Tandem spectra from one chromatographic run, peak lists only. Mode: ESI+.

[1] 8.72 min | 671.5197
671.518/10000
669.948/167
669.471/824
668.527/607
668.470/318
668.422/285
640.942/187
640.443/296
158.968/154
117.094/175

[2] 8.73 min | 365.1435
365.142/10000
300.887/836
243.104/696
161.133/727
159.121/1749
147.121/997
145.104/1142
131.088/727
95.088/727
90.978/1147

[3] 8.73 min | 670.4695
670.470/10000
668.524/243
668.458/220
668.402/105
667.956/70
667.911/59
667.526/470
667.410/211
505.344/64
117.093/122

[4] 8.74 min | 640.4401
640.440/10000
638.515/166
638.432/398
637.917/236
637.518/463
637.437/441
637.378/242
325.202/248
317.174/224
305.161/337

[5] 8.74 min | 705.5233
705.523/10000
703.526/7240
702.537/6475
702.486/3938
671.475/1817
670.979/6079
670.470/6127
542.452/4269
365.145/3163
226.954/2437

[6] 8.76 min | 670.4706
670.470/10000
668.527/85
668.467/65
667.907/56
667.525/167
667.447/88
667.397/91
447.305/53
117.093/62

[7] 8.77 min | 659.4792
659.477/4243
657.500/10000
656.470/1798
563.386/1598
505.342/2876
447.304/3235
389.260/2778
305.164/2795
175.137/2600
117.093/4009

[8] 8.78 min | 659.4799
659.481/3503
657.503/10000
621.430/1766
563.384/2656
505.346/2002
447.298/3435
389.262/2991
305.163/3599
175.136/2832
117.093/3972

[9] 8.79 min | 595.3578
595.359/10000
593.420/455
593.346/769
592.428/360
540.294/272
539.293/983
537.277/269
465.219/288
261.139/166
199.139/134

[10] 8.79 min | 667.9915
666.449/4294
665.507/10000
621.432/3059
563.390/4226
505.347/3804
447.298/3816
389.258/3303
186.128/3503
175.135/4026
117.093/5229

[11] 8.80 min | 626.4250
626.425/10000
624.443/496
624.410/593
624.046/2072
623.438/971
623.373/727
623.044/7583
603.422/443
541.019/625
317.176/451

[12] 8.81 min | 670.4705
670.470/10000
667.519/86
667.467/56
447.302/59
407.213/113
389.258/69
175.136/61
117.092/62

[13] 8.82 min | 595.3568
595.357/10000
593.342/2866
592.434/288
592.406/226
540.295/544
539.296/1255
538.285/216
537.281/790
465.222/282
261.137/296

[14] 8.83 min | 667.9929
666.464/4067
665.506/10000
665.457/6899
505.344/4941
447.299/6050
407.208/4045
389.259/3926
233.179/3645
175.137/3950
117.093/6143

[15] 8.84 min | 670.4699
670.470/10000
667.524/91
667.431/80
617.318/62
407.213/260
117.094/55

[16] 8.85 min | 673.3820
673.383/607
671.474/3684
670.972/7949
670.470/10000
669.965/739

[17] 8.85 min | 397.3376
397.337/10000

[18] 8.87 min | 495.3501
495.350/10000
493.363/192
492.348/75
459.331/1555
226.957/92
158.966/114
90.978/77

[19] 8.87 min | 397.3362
397.337/10000
159.119/682

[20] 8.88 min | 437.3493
437.349/10000
419.339/225
287.242/410
235.172/402
233.194/211
177.166/242
163.116/222
147.118/267
107.088/287
95.088/204

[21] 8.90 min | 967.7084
967.708/10000
965.690/605
964.617/58
963.646/54
459.338/85
173.156/81

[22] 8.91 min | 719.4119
719.412/10000
717.520/2659
716.526/543
716.486/380
621.342/167
542.498/120
398.884/112
321.249/117
184.076/155

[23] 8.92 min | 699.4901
699.492/10000
697.977/275
697.475/555
696.971/168
696.469/324
669.465/178
617.470/296
459.331/318
349.190/365
311.303/241

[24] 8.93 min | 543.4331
543.433/10000
541.416/209
541.379/420
541.326/136
540.357/81
496.330/81
321.248/82
249.150/102
89.061/77

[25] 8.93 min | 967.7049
967.708/10000
965.693/1014
964.672/79
963.671/111
321.253/63

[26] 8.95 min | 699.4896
699.490/10000
697.977/86
697.474/315
696.458/147
631.358/67
617.473/88
389.259/97
349.190/131
311.303/108
117.092/81

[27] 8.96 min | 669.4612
669.461/10000
667.760/185
667.462/1699
667.103/516
666.966/205
666.757/421
666.516/629
666.448/369
665.949/181
365.139/278

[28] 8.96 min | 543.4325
543.432/10000
541.419/260
541.363/141
540.414/146
540.354/104
475.323/83
423.350/75
133.090/92

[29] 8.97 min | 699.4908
699.490/10000
697.979/69
697.480/131
696.469/84
617.473/61
447.301/60
389.258/71
349.191/87
311.299/91
175.135/61

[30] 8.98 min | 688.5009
686.966/6885
686.464/10000
685.497/1591
679.468/1060
563.381/1372
505.339/1348
447.299/2261
389.257/1921
175.135/1729
117.094/2683

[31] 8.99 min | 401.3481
401.348/2644
399.317/10000
399.224/823
383.331/1146
175.114/914
173.135/893
157.102/745
147.120/654
145.104/801
95.088/900

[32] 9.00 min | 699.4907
699.491/10000
697.476/78
617.468/55
505.343/70
447.305/60
389.259/57
175.137/54
117.093/54

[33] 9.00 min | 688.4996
686.965/6294
686.464/10000
685.492/1528
621.431/1354
563.390/1166
505.345/1334
447.301/1971
389.259/2040
175.135/1277
117.094/2223

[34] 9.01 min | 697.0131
695.486/9634
694.468/6548
693.467/8555
617.471/9160
563.391/6045
505.346/8247
447.302/10000
389.261/7939
175.135/6914
117.094/7910

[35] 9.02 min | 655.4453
655.445/10000
653.447/1516
652.938/460
652.437/1006
632.443/508
620.429/565
574.448/483
573.443/1467
338.114/371
305.164/529

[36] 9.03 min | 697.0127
695.486/8608
694.470/5171
693.471/5312
617.469/9585
563.391/6562
505.342/9976
447.300/10000
389.259/9023
175.136/7358
117.094/5923

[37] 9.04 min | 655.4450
655.443/10000
653.447/2426
652.937/840
652.439/1416
620.927/593
574.451/974
573.443/2756
338.115/688
337.112/695
305.161/1006

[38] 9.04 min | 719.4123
719.412/10000
717.524/1821
717.422/172
717.376/154
716.985/217
716.547/659
715.536/117
593.338/107
466.874/135
226.956/187

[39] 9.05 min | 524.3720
524.372/10000
522.400/80
521.393/89
442.371/84
441.363/115
184.891/69

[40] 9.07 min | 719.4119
719.410/10000
717.539/1555
716.539/654
715.545/250
621.348/225
599.474/210
593.337/141
490.824/145
420.866/154
226.955/231

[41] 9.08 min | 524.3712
524.372/10000
441.363/55

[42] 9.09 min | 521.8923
520.377/2893
519.372/4944
519.266/4028
442.364/3369
441.362/10000
322.870/3589
173.155/8350

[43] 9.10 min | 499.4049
499.406/10000
497.389/679
461.346/426
340.886/142
322.876/259
300.891/176
226.957/767
158.968/1138
90.978/330

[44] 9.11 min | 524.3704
524.371/10000
523.403/117

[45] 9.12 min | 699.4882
699.489/10000
697.977/251
697.478/659
696.978/145
696.459/193
631.355/99
618.475/149
617.473/352
226.954/226
115.077/120

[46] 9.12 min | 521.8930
519.379/10000
519.271/4308
505.342/2538
442.365/3744
441.359/4665
429.291/2589
252.885/2256
173.155/9331
117.095/2231
115.114/2077

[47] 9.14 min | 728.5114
728.512/10000
726.489/214
725.985/327
725.564/149
725.483/940
724.980/1405
724.485/140
698.487/93
599.438/98
186.130/68

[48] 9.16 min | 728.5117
728.511/10000
726.494/74
725.983/145
725.481/406
724.980/482
724.482/51
389.258/79
117.093/97

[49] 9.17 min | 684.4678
684.466/10000
682.463/286
682.393/128
681.959/444
681.457/1918
680.956/2351
662.473/119
661.968/152
661.469/426
87.046/164

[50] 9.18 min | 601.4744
601.475/10000
599.457/564
598.900/101
598.453/144
598.387/150
598.055/74
597.908/117
261.115/125
226.956/88

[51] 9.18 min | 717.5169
717.520/4756
715.546/10000
680.454/3867
563.391/4202
505.346/3828
447.300/7168
389.258/4812
175.136/4578
157.110/3281
117.093/4470

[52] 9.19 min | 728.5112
728.512/10000
725.988/55
725.485/157
724.979/232
563.389/54
505.341/58
447.301/72
389.258/61
117.092/62

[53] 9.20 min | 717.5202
715.543/10000
680.456/3464
679.468/3389
621.430/4189
563.384/4375
505.343/6587
447.301/7026
389.258/6636
175.136/4983
117.093/5703

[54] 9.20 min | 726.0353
724.479/10000
724.410/2927
723.403/5210
679.471/996
563.384/1431
505.341/1313
447.302/1378
389.259/2009
175.136/1360
117.093/1449

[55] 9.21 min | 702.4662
702.467/10000
700.493/1705
699.994/2483
699.489/5215
698.984/886
651.351/561
337.107/395
226.956/1949
158.967/507
90.978/348

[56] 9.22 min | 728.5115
728.512/10000
725.484/85
724.978/92
621.427/52
505.339/58
447.301/60
389.258/74
175.137/57
117.093/54

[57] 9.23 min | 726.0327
724.479/10000
724.408/3069
723.403/5742
621.430/2437
563.387/2546
505.342/3262
447.299/3838
389.259/3997
337.110/2759
175.135/2810

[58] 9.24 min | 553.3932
553.392/10000
551.875/66
551.401/141
551.343/213
550.635/196
550.391/62
277.220/68
173.159/56
115.114/69
90.978/62

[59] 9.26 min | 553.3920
553.393/10000
550.641/53

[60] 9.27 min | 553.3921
553.392/10000
553.223/55

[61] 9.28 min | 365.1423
365.144/10000
300.885/614
226.956/714
184.889/585
158.965/2544
105.036/532
90.979/3315

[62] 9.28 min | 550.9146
549.382/10000
548.875/9185
548.476/4666
548.372/7983
371.247/3018
369.269/2203
311.224/2520
240.920/2556
173.155/7017
115.114/2981

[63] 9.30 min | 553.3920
553.392/10000

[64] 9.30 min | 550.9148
549.372/2532
548.879/3743
548.461/2484
548.373/6089
369.269/2423
173.156/10000
115.113/3037

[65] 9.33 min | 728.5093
728.510/10000
726.998/343
726.492/388
726.424/104
725.561/132
725.493/140
725.416/251
447.294/68
320.862/81
117.093/73

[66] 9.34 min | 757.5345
757.532/10000
755.576/252
755.534/174
754.517/332
754.002/164
728.513/127
728.002/132
727.498/113
389.256/101
175.136/85

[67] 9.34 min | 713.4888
713.486/10000
711.980/130
711.531/410
711.435/127
710.977/128
710.475/266
710.434/224
709.975/285
690.980/239
690.484/150

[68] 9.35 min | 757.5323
757.533/10000
755.569/113
754.512/79
754.005/83
621.429/73
505.344/97
447.300/71
389.260/77
175.135/59
117.093/80

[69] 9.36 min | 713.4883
713.487/10000
711.985/95
711.552/250
711.529/230
711.492/222
710.981/123
710.484/352
709.972/194
690.995/229
690.483/324

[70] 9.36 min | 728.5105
728.510/10000
727.000/1348
726.501/1027
726.406/176
726.002/190
725.565/385
725.419/682
725.327/187
430.857/264
117.094/155

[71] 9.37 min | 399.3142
399.314/10000
397.337/388
383.413/468
382.413/1094

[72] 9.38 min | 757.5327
757.533/10000
755.573/61
621.429/56
563.385/56
505.341/76
447.299/98
389.258/58
175.137/53

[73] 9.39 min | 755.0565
753.502/7363
679.473/4890
621.429/5830
563.385/7217
505.343/10000
447.300/8931
389.256/8271
186.128/7446
175.135/7466
117.092/6743

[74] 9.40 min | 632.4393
632.439/10000
630.926/271
630.512/349
630.428/499
629.503/1431
629.419/428
333.207/548
226.955/2617
158.967/984
90.979/349

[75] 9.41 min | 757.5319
757.532/10000
563.387/55
505.342/53
447.298/69
389.259/54
117.093/56

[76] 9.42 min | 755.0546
753.506/5063
679.468/5659
621.428/6660
563.385/9277
505.342/10000
447.302/8647
389.257/9819
186.128/6001
175.136/6797
117.093/6943

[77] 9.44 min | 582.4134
582.413/10000
580.912/126
580.414/254
579.910/80
579.411/191
330.892/68
308.918/60
240.919/80
173.159/71

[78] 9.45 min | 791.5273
789.581/505
759.541/426
759.038/1609
758.535/4087
758.035/7695
757.533/10000
757.032/891
756.523/1098

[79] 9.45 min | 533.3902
533.390/10000
531.886/155
531.394/2708
530.400/145
530.359/113
512.676/160
400.850/114

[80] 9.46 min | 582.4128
582.413/10000
580.417/72

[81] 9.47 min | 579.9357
578.407/5227
577.893/6631
577.422/10000
576.425/8000
330.896/6092
308.913/4061
240.922/5464
226.956/3315
173.158/9614
158.965/3973

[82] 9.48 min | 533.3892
533.390/10000
531.885/374
531.395/4709
531.309/206
530.374/215
513.024/443
512.693/226
158.969/333
129.990/188

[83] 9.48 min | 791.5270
789.575/579
788.057/538
787.552/530
759.036/1183
758.536/4272
758.034/7065
757.531/10000
757.026/1635
756.526/2178

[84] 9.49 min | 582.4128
582.414/10000

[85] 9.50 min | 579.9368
578.432/2177
577.408/2654
576.423/2434
427.314/1672
330.891/1558
231.198/1655
173.156/10000
158.964/1398
117.093/2637
115.114/4434

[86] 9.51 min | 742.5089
742.509/10000
740.589/270
739.580/679
739.529/380
720.510/223
720.005/229
621.431/261
447.297/293
175.138/236
115.078/397

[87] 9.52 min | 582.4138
582.414/10000

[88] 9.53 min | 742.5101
742.509/10000
740.585/266
739.579/374
739.490/180
720.523/112
720.003/211
719.514/268
679.456/93
115.078/136
87.045/99

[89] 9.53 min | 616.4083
614.482/406
613.475/1168
583.923/482
583.416/2407
582.916/6826
582.413/10000

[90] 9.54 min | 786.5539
786.554/10000
784.613/140
784.552/83
783.606/292
783.542/99
758.032/100
757.533/229
757.026/127
756.531/129
505.346/84

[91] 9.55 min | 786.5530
786.553/10000
784.602/98
783.609/167
758.036/59
757.533/145
757.024/71
563.391/59
505.341/61
447.300/91
117.093/84

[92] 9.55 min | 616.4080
614.482/522
613.475/917
613.418/461
583.918/536
583.418/2563
582.915/7070
582.412/10000

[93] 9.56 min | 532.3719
532.370/10000
530.444/493
530.384/1062
530.291/663
529.374/600
226.955/475

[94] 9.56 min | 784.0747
781.586/6085
781.537/4410
679.472/4991
621.427/5504
563.387/7193
505.342/5486
447.302/10000
389.255/8659
175.135/5962
117.093/9523

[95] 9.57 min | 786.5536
786.554/10000
783.609/87
621.423/56
563.382/72
505.346/75
447.300/70
117.093/56

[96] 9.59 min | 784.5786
679.475/6426
621.427/8052
563.389/10000
505.344/8878
447.300/7726
389.257/5917
233.177/5339
186.127/6031
175.136/6347
117.093/8552

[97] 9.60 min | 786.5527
786.553/10000
621.430/61
563.383/68
505.340/70
447.299/67
389.257/63
117.093/54

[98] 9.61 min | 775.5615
737.513/3752
679.470/4207
621.430/6396
563.385/8452
505.342/8057
447.301/10000
389.258/6978
233.180/4238
175.135/5254
117.093/7261

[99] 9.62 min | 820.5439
788.560/570
788.057/1770
787.556/4951
787.054/8857
786.554/10000
786.047/451
785.547/629

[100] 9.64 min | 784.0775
737.511/5220
679.472/5640
621.428/7285
563.385/9824
505.344/9331
447.302/10000
389.257/8354
186.126/4680
175.136/5142
117.092/6719

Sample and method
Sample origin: Homo sapiens
Acquired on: impact
Extract: methanol-water (1:1)
Material: feces
Method: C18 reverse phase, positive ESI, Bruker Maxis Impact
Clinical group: healthy
Title: SEED Grants - - Fecal
Keywords: GNPS, SEED Grants, Metabolomics, Fecal
